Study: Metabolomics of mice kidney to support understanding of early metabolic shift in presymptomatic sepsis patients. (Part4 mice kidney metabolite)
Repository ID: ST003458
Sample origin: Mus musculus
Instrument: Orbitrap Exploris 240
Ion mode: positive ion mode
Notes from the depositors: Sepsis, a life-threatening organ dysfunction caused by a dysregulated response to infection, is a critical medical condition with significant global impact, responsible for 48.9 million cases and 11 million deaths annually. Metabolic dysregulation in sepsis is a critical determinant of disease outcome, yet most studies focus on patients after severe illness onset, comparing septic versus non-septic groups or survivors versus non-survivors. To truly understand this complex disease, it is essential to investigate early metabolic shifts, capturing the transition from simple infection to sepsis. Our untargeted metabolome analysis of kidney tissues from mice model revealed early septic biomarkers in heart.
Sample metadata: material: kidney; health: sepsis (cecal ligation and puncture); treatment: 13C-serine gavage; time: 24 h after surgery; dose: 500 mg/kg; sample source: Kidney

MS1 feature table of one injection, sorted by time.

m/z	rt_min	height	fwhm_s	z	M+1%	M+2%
267.168	6.49	8.6e5	3	-	-	-
117.070	6.49	7.2e5	4	-	-	-
259.108	6.49	6.7e5	3	-	-	-
205.083	6.49	6.0e5	3	-	-	-
649.869	6.49	3.2e5	3	-	-	-
575.806	6.49	2.5e5	4	-	-	-
430.264	6.49	2.3e5	5	-	-	-
417.565	6.49	2.3e5	3	-	-	-
752.436	6.49	2.2e5	5	2	82	-
420.256	6.50	1.5e6	3	2	29	-
472.325	6.50	1.3e6	3	1	20	-
330.143	6.50	7.0e5	3	-	-	-
458.309	6.50	7.0e5	3	-	-	-
308.161	6.50	6.8e5	3	-	-	-
430.244	6.50	6.6e5	3	1	25	-
470.297	6.50	3.8e5	3	-	-	-
566.999	6.50	3.6e5	3	3	99	-
839.004	6.50	3.5e5	3	2	105	-
625.843	6.50	3.4e5	4	-	-	-
316.127	6.50	3.3e5	3	-	-	-
373.281	6.50	3.1e5	3	-	-	-
598.352	6.50	2.3e5	7	-	-	-
317.147	6.52	7.5e5	3	-	-	-
683.854	6.52	4.9e5	3	2	67	-
616.333	6.52	2.7e5	4	1	59	-
646.035	6.52	2.5e5	3	3	85	-
822.776	6.52	2.4e5	3	3	150	-
781.150	6.52	2.1e5	3	3	176	-
782.149	6.52	2.1e5	3	-	-	-
476.783	6.52	1.6e5	4	-	-	-
727.433	6.52	1.6e5	3	-	-	-
425.221	6.52	1.5e5	3	-	-	-
260.161	6.53	1.4e6	3	-	-	-
282.142	6.53	1.2e6	3	-	-	-
526.961	6.53	8.8e5	3	3	80	-
533.349	6.53	8.5e5	3	2	69	-
401.287	6.53	7.4e5	3	-	-	-
446.260	6.53	6.9e5	3	-	-	-
288.192	6.53	6.7e5	3	-	-	-
603.000	6.53	6.7e5	3	3	114	-
166.086	6.53	6.5e5	3	-	-	-
174.149	6.53	5.7e5	3	-	-	-
130.086	6.53	5.6e5	3	-	-	-
72.081	6.53	4.9e5	5	-	-	-
409.242	6.53	4.7e5	5	-	-	-
584.310	6.53	4.3e5	3	2	55	-
309.145	6.53	4.1e5	3	-	-	-
316.212	6.53	3.7e5	2	-	-	-
414.248	6.53	3.6e5	3	-	-	-
185.128	6.53	2.8e5	3	-	-	-
798.946	6.53	2.5e5	3	2	110	-
477.769	6.53	1.6e5	4	-	-	-
782.396	6.53	1.5e5	3	-	-	-
534.296	6.54	9.8e5	3	2	55	-
636.357	6.54	5.6e5	3	3	92	-
491.251	6.54	5.1e5	3	-	-	-
673.358	6.54	5.0e5	3	2	51	-
297.127	6.54	4.8e5	3	-	-	-
335.716	6.54	4.5e5	3	-	-	-
484.276	6.54	4.0e5	3	-	-	-
670.425	6.54	4.0e5	3	-	-	-
486.257	6.54	3.8e5	3	-	-	-
310.174	6.54	3.7e5	5	-	-	-
508.238	6.54	3.5e5	3	-	-	-
665.371	6.54	3.4e5	3	2	72	-
414.188	6.54	3.2e5	3	-	-	-
578.953	6.54	2.9e5	3	3	64	-
90.055	6.54	2.1e5	4	-	-	-
725.909	6.54	2.0e5	3	-	-	-
314.218	6.54	1.6e5	5	-	-	-
296.158	6.55	1.0e6	3	-	-	-
257.150	6.55	9.3e5	3	-	-	-
256.166	6.55	8.9e5	3	-	-	-
658.698	6.55	6.5e5	3	3	111	-
366.202	6.55	5.8e5	3	-	-	-
682.381	6.55	5.6e5	3	-	-	-
388.185	6.55	4.9e5	3	-	-	-
657.431	6.55	3.8e5	3	-	-	-
682.131	6.55	3.5e5	3	2	113	-
601.288	6.55	3.4e5	3	2	61	-
636.825	6.55	3.3e5	3	-	-	-
909.505	6.55	2.5e5	3	-	-	-
682.881	6.55	2.3e5	3	-	-	-
788.415	6.55	2.2e5	3	-	-	-
702.372	6.55	1.7e5	4	2	82	-
782.931	6.56	1.3e6	3	2	103	-
285.124	6.56	7.9e5	3	-	-	-
503.325	6.56	6.8e5	3	-	-	-
488.308	6.56	6.2e5	3	-	-	-
252.166	6.56	4.7e5	3	-	-	-
345.213	6.56	4.2e5	3	-	-	-
372.202	6.56	3.6e5	3	-	-	-
494.279	6.56	2.6e5	3	-	-	-
690.384	6.56	2.5e5	3	-	-	-
700.901	6.56	2.5e5	3	2	89	-
405.253	6.56	2.4e5	3	-	-	-
530.283	6.56	2.3e5	3	-	-	-
505.322	6.56	2.0e5	3	-	-	-
586.980	6.56	2.0e5	3	-	-	-
255.132	6.57	8.1e5	3	-	-	-
478.272	6.57	7.6e5	3	2	56	-
651.917	6.57	6.6e5	3	2	73	-
434.947	6.57	6.4e5	3	3	70	-
364.227	6.57	4.6e5	3	-	-	-
594.351	6.57	4.1e5	3	2	57	-
326.148	6.57	2.8e5	3	-	-	-
764.459	6.57	1.6e5	3	3	101	-
405.215	6.57	1.5e5	3	-	-	-
282.143	6.58	1.4e6	3	-	-	-
260.161	6.58	1.4e6	3	-	-	-
578.359	6.58	1.3e6	3	2	59	-
509.201	6.58	8.1e5	3	-	-	-
697.705	6.58	7.5e5	3	3	122	-
656.350	6.58	6.6e5	3	2	70	-
332.218	6.58	5.5e5	3	-	-	-
620.338	6.58	5.3e5	3	2	71	-
318.203	6.58	4.1e5	3	-	-	-
775.406	6.58	3.3e5	3	3	81	-
875.433	6.58	2.5e5	3	-	-	-
223.154	6.58	2.4e5	11	-	-	-
364.188	6.58	2.1e5	3	-	-	-
201.123	6.58	2.0e5	6	-	-	-
694.720	6.58	1.8e5	3	-	-	-
568.776	6.58	1.6e5	3	-	-	-
371.235	6.59	1.1e6	3	2	40	-
295.165	6.59	1.0e6	3	-	-	-
329.150	6.59	9.7e5	3	-	-	-
472.326	6.59	6.3e5	3	-	-	-
399.260	6.59	5.6e5	5	-	-	-
704.401	6.59	4.9e5	2	-	-	-
874.831	6.59	4.9e5	3	-	-	-
654.026	6.59	4.7e5	3	3	111	-
874.630	6.59	4.7e5	3	-	-	-
875.032	6.59	4.0e5	3	-	-	-
875.232	6.59	3.3e5	3	-	-	-
729.362	6.59	2.9e5	3	-	-	-
514.371	6.59	2.6e5	3	-	-	-
636.367	6.59	2.4e5	3	3	120	-
500.765	6.59	2.3e5	3	-	-	-
187.108	6.59	1.8e5	4	-	-	-
489.275	6.60	1.2e6	3	2	54	-
302.208	6.60	7.9e5	3	-	-	-
346.234	6.60	7.1e5	3	-	-	-
644.909	6.60	5.6e5	3	-	-	-
558.832	6.60	5.2e5	3	-	-	-
417.235	6.60	4.7e5	3	-	-	-
368.216	6.60	4.7e5	5	-	-	-
324.190	6.60	4.6e5	3	-	-	-
511.794	6.60	4.6e5	3	2	70	-
497.480	6.60	4.1e5	3	2	64	-
490.286	6.60	4.1e5	3	-	-	-
171.113	6.60	3.3e5	3	-	-	-
345.111	6.60	2.7e5	3	-	-	-
372.223	6.60	2.2e5	3	-	-	-
651.705	6.60	2.1e5	3	-	-	-
797.402	6.60	2.0e5	4	-	-	-
522.339	6.60	2.0e5	3	-	-	-
592.355	6.60	1.8e5	3	-	-	-
296.158	6.62	1.4e6	3	-	-	-
256.166	6.62	1.1e6	3	-	-	-
358.174	6.62	1.1e6	3	-	-	-
331.989	6.62	9.3e5	3	3	75	-
413.756	6.62	8.1e5	3	2	48	-
433.748	6.62	5.6e5	3	-	-	-
288.192	6.62	5.0e5	3	-	-	-
418.209	6.62	4.0e5	3	-	-	-
680.412	6.62	3.9e5	3	-	-	-
430.276	6.62	3.8e5	3	-	-	-
446.241	6.62	3.7e5	3	-	-	-
453.943	6.62	3.6e5	3	-	-	-
496.285	6.62	3.5e5	3	-	-	-
568.250	6.62	3.3e5	3	-	-	-
247.144	6.62	3.0e5	3	-	-	-
712.868	6.62	3.0e5	3	-	-	-
637.679	6.62	3.0e5	3	-	-	-
546.268	6.62	2.5e5	3	-	-	-
225.160	6.62	1.9e5	3	-	-	-
495.768	6.62	1.6e5	3	-	-	-
518.801	6.63	1.4e6	3	2	68	-
401.288	6.63	1.4e6	6	1	18	-
373.281	6.63	9.5e5	3	1	18	-
561.550	6.63	4.5e5	3	-	-	-
748.063	6.63	3.8e5	3	3	72	-
187.096	6.63	2.8e5	3	-	-	-
599.361	6.63	2.7e5	5	-	-	-
389.240	6.63	2.4e5	3	-	-	-
411.221	6.63	2.1e5	3	-	-	-
171.101	6.63	2.0e5	7	-	-	-
158.027	6.63	1.6e5	156	-	-	-
568.346	6.63	1.4e5	3	-	-	-
373.245	6.64	1.1e6	4	1	15	-
623.842	6.64	9.9e5	5	2	50	-
623.592	6.64	8.0e5	3	2	104	-
553.660	6.64	7.6e5	3	3	117	-
693.428	6.64	6.1e5	3	-	-	-
194.081	6.64	5.9e5	3	-	-	-
395.227	6.64	5.0e5	4	-	-	-
157.133	6.64	4.7e5	2	-	-	-
831.414	6.64	3.7e5	3	-	-	-
831.217	6.64	3.3e5	3	-	-	-
831.617	6.64	3.1e5	3	-	-	-
560.103	6.64	3.1e5	3	-	-	-
746.134	6.64	2.7e5	3	3	114	-
283.126	6.64	2.0e5	9	-	-	-
499.476	6.64	1.7e5	3	-	-	-
499.275	6.64	1.7e5	3	-	-	-
831.119	6.64	1.6e5	3	3	128	-
612.982	6.64	1.5e5	3	-	-	-
499.075	6.64	1.5e5	3	-	-	-
399.128	6.65	1.3e6	3	-	-	-
668.875	6.65	1.3e6	3	2	67	-
675.387	6.65	6.0e5	3	3	88	-
346.180	6.65	5.7e5	3	-	-	-
334.179	6.65	4.5e5	11	-	-	-
359.229	6.65	3.6e5	3	-	-	-
273.123	6.65	2.6e5	3	-	-	-
262.165	6.65	2.5e5	3	-	-	-
356.162	6.65	2.5e5	4	-	-	-
381.211	6.65	1.9e5	5	-	-	-
629.337	6.65	1.6e5	3	-	-	-
853.977	6.66	5.7e5	3	1	33	-
665.023	6.66	4.8e5	3	3	108	-
318.202	6.66	4.3e5	3	-	-	-
516.339	6.66	4.2e5	3	-	-	-
267.180	6.66	3.8e5	6	-	-	-
413.276	6.66	3.8e5	3	-	-	-
382.245	6.66	3.7e5	5	-	-	-
642.374	6.66	3.5e5	3	2	85	-
529.981	6.66	3.3e5	3	-	-	-
708.739	6.66	3.1e5	2	-	-	-
754.917	6.66	2.8e5	3	-	-	-
596.329	6.66	2.5e5	3	-	-	-
281.099	6.66	2.1e5	3	-	-	-
435.257	6.66	1.8e5	4	-	-	-
705.368	6.66	1.7e5	3	-	-	-
350.206	6.66	1.6e5	3	-	-	-
816.961	6.66	1.5e5	3	-	-	-
197.128	6.66	1.4e5	3	-	-	-
338.205	6.67	1.4e6	5	1	17	-
203.139	6.67	1.1e6	3	-	-	-
604.985	6.67	1.1e6	3	3	111	-
225.121	6.67	8.1e5	3	-	-	-
458.297	6.67	5.0e5	3	-	-	-
486.292	6.67	3.2e5	3	-	-	-
435.273	6.67	2.8e5	4	-	-	-
392.218	6.67	2.4e5	3	-	-	-
143.118	6.67	2.3e5	5	-	-	-
312.132	6.67	1.9e5	5	-	-	-
508.274	6.67	1.7e5	3	-	-	-
198.160	6.67	1.6e5	4	-	-	-
407.229	6.67	1.4e5	11	-	-	-
534.309	6.68	1.3e6	3	2	52	-
741.384	6.68	1.0e6	3	3	116	-
463.751	6.68	8.0e5	3	2	41	-
261.144	6.68	7.2e5	3	-	-	-
601.356	6.68	5.4e5	4	2	61	-
480.280	6.68	3.4e5	3	-	-	-
199.180	6.68	2.9e5	5	-	-	-
521.748	6.68	2.8e5	3	2	43	-
346.197	6.68	2.5e5	3	-	-	-
283.142	6.68	2.4e5	3	-	-	-
603.333	6.68	1.9e5	3	-	-	-
724.967	6.68	1.7e5	6	2	78	-
825.955	6.68	1.5e5	3	-	-	-
444.282	6.68	1.5e5	8	-	-	-
461.334	6.69	1.2e6	3	-	-	-
776.410	6.69	9.0e5	3	3	137	-
511.347	6.69	8.6e5	3	-	-	-
711.926	6.69	7.8e5	3	2	76	-
568.831	6.69	7.7e5	3	-	-	-
289.116	6.69	6.4e5	3	-	-	-
379.556	6.69	4.6e5	3	-	-	-
241.094	6.69	4.6e5	3	-	-	-
185.128	6.69	4.3e5	3	-	-	-
583.311	6.69	4.1e5	3	-	-	-
460.277	6.69	3.8e5	3	-	-	-
599.653	6.69	3.3e5	3	3	107	-
433.302	6.69	2.8e5	4	-	-	-
416.249	6.69	2.3e5	3	-	-	-
605.853	6.69	2.2e5	5	-	-	-
416.229	6.69	2.2e5	3	-	-	-
345.111	6.69	2.2e5	3	-	-	-
199.126	6.69	1.7e5	32	-	-	-
255.111	6.69	1.6e5	5	-	-	-
749.389	6.69	1.5e5	3	-	-	-
582.810	6.70	1.2e6	3	-	-	-
297.127	6.70	1.1e6	3	-	-	-
375.130	6.70	9.9e5	3	-	-	-
582.560	6.70	9.5e5	3	2	81	-
594.312	6.70	8.3e5	3	2	73	-
224.084	6.70	7.2e5	3	-	-	-
397.112	6.70	5.9e5	3	-	-	-
332.218	6.70	4.0e5	2	-	-	-
670.911	6.70	3.5e5	3	-	-	-
505.790	6.70	2.9e5	3	2	90	-
482.259	6.70	2.5e5	3	-	-	-
655.346	6.70	2.5e5	3	-	-	-
366.202	6.70	2.4e5	5	-	-	-
360.213	6.70	2.4e5	3	-	-	-
784.407	6.70	1.8e5	3	-	-	-
779.419	6.70	1.5e5	5	-	-	-
400.187	6.70	1.5e5	5	-	-	-
674.051	6.72	7.7e5	3	3	95	-
375.203	6.72	4.2e5	5	-	-	-
73.065	6.72	4.0e5	3	-	-	-
393.756	6.72	3.9e5	4	2	44	-
336.138	6.72	3.1e5	3	-	-	-
412.210	6.72	2.9e5	4	-	-	-
627.346	6.72	2.6e5	4	2	49	-
781.416	6.72	2.6e5	3	-	-	-
537.302	6.72	2.5e5	3	-	-	-
586.064	6.72	2.1e5	3	-	-	-
149.117	6.72	1.9e5	4	-	-	-
360.195	6.72	1.8e5	4	-	-	-
484.315	6.72	1.7e5	7	-	-	-
627.096	6.72	1.7e5	3	-	-	-
556.797	6.72	1.5e5	3	-	-	-
275.160	6.73	1.5e6	3	-	-	-
297.142	6.73	7.5e5	3	-	-	-
275.113	6.73	6.1e5	6	-	-	-
723.604	6.73	5.8e5	3	-	-	-
559.344	6.73	4.9e5	3	-	-	-
237.123	6.73	4.8e5	3	-	-	-
723.805	6.73	4.5e5	3	-	-	-
696.169	6.73	4.2e5	3	2	59	-
695.920	6.73	3.8e5	3	2	112	-
515.319	6.73	3.7e5	3	-	-	-
724.006	6.73	3.7e5	3	-	-	-
541.295	6.73	2.8e5	3	2	64	-
904.252	6.73	1.8e5	3	-	-	-
702.713	6.73	1.6e5	5	3	166	-
357.215	6.74	9.2e5	3	2	40	-
679.757	6.74	8.2e5	3	3	89	-
510.320	6.74	6.1e5	3	-	-	-
510.069	6.74	6.0e5	3	2	50	-
713.423	6.74	5.9e5	3	1	48	-
186.149	6.74	5.4e5	3	-	-	-
548.304	6.74	4.6e5	3	2	43	-
730.066	6.74	3.8e5	2	3	93	-
315.105	6.74	3.4e5	5	-	-	-
306.191	6.74	3.2e5	3	-	-	-
684.400	6.74	3.2e5	3	-	-	-
407.266	6.74	3.0e5	4	-	-	-
578.339	6.74	2.3e5	4	-	-	-
513.824	6.74	1.9e5	3	-	-	-
422.582	6.74	1.9e5	3	3	78	-
833.466	6.74	1.8e5	3	-	-	-
378.204	6.74	1.6e5	3	-	-	-
331.163	6.74	1.5e5	3	-	-	-
494.779	6.75	8.0e5	3	2	69	-
285.124	6.75	6.9e5	3	-	-	-
261.145	6.75	6.9e5	3	-	-	-
309.181	6.75	6.5e5	4	-	-	-
403.251	6.75	4.1e5	3	-	-	-
206.154	6.75	3.9e5	3	-	-	-
593.666	6.75	3.5e5	3	3	74	-
123.117	6.75	3.4e5	3	-	-	-
143.107	6.75	2.4e5	19	-	-	-
302.149	6.75	2.2e5	4	-	-	-
352.187	6.75	2.0e5	3	-	-	-
731.064	6.75	1.8e5	3	-	-	-
169.122	6.75	1.5e5	4	-	-	-
405.214	6.75	1.4e5	6	-	-	-
642.352	6.76	1.1e6	3	2	76	-
180.102	6.76	9.5e5	3	-	-	-
380.218	6.76	6.0e5	3	1	21	-
340.260	6.76	5.4e5	3	-	-	-
402.200	6.76	4.8e5	3	1	19	-
600.315	6.76	3.5e5	3	1	38	-
336.192	6.76	3.1e5	3	-	-	-
310.150	6.76	2.9e5	5	-	-	-
588.995	6.76	2.8e5	3	3	98	-
107.085	6.76	2.4e5	5	-	-	-
662.884	6.76	2.0e5	3	2	100	-
639.347	6.76	1.9e5	5	-	-	-
209.115	6.76	1.7e5	3	-	-	-
474.293	6.76	1.6e5	7	-	-	-
710.439	6.76	1.6e5	3	-	-	-
822.108	6.76	1.6e5	3	-	-	-
684.432	6.76	1.5e5	4	-	-	-
193.143	6.77	7.6e5	5	-	-	-
538.249	6.77	7.2e5	3	-	-	-
190.086	6.77	5.7e5	11	1	12	-
597.837	6.77	3.7e5	3	2	74	-
580.825	6.77	3.1e5	3	-	-	-
783.094	6.77	2.7e5	3	-	-	-
660.886	6.77	2.6e5	4	2	75	-
578.852	6.77	2.2e5	3	-	-	-
800.096	6.77	2.1e5	2	3	127	-
166.086	6.77	2.0e5	3	-	-	-
661.136	6.77	1.9e5	3	-	-	-
293.123	6.77	1.8e5	3	-	-	-
626.390	6.77	1.4e5	5	-	-	-
516.267	6.78	5.5e5	3	-	-	-
488.254	6.78	5.1e5	3	-	-	-
303.132	6.78	5.1e5	3	-	-	-
604.846	6.78	4.2e5	3	2	70	-
421.245	6.78	3.7e5	3	-	-	-
346.324	6.78	3.1e5	3	3	88	-
233.102	6.78	3.1e5	5	-	-	-
